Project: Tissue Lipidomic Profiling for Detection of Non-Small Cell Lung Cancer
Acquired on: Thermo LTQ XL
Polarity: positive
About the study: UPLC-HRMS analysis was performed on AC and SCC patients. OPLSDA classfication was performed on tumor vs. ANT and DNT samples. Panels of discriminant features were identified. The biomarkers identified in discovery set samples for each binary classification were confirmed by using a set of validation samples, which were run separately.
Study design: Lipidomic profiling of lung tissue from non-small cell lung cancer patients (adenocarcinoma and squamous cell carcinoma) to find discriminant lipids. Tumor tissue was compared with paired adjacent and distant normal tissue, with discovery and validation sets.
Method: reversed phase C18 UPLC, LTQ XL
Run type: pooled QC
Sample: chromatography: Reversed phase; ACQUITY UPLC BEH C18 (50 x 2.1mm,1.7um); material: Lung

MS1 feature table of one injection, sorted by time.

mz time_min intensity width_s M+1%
571.4249 2.49 7.7e3 12 54
671.6416 2.49 7.0e3 7 -
416.3715 2.49 6.7e3 10 -
60.0437 2.49 3.6e3 10 -
381.3811 2.49 3.3e3 14 -
549.4119 2.53 9.1e3 10 65
591.5783 2.53 8.2e3 17 -
311.3171 2.53 6.7e3 8 -
510.3589 2.53 5.2e3 7 -
282.2814 2.53 4.2e3 24 -
355.3669 2.53 3.4e3 18 -
152.0696 2.53 3.0e3 15 -
617.5928 2.53 2.7e3 7 -
260.1847 2.53 2.3e3 35 -
197.1265 2.53 1.6e4 107 -
198.9832 2.53 8.7e3 13 -
489.3336 2.53 4.9e3 4 -
536.3683 2.53 3.0e3 7 -
814.5542 2.53 2.7e3 14 -
182.9843 2.53 2.5e3 20 -
258.1692 2.53 2.0e3 4 -
239.0957 2.53 1.7e3 16 -
429.2765 2.55 7.7e3 8 28
151.0967 2.55 6.7e3 4 -
510.3513 2.55 5.6e3 9 -
298.2771 2.55 4.6e3 28 -
70.9395 2.55 4.2e3 14 -
147.1118 2.55 2.6e3 9 -
343.2935 2.55 2.4e3 7 -
186.1120 2.55 2.1e3 12 -
333.0192 2.55 1.5e3 8 -
191.0851 2.55 1.4e3 17 -
369.3494 2.57 1.0e4 7 -
171.1503 2.57 7.0e3 7 -
385.3537 2.57 6.0e3 32 -
198.9895 2.57 4.8e3 9 -
392.3706 2.57 4.5e3 8 -
370.3544 2.57 4.3e3 5 -
60.0630 2.57 4.1e3 4 -
661.4252 2.57 4.1e3 6 -
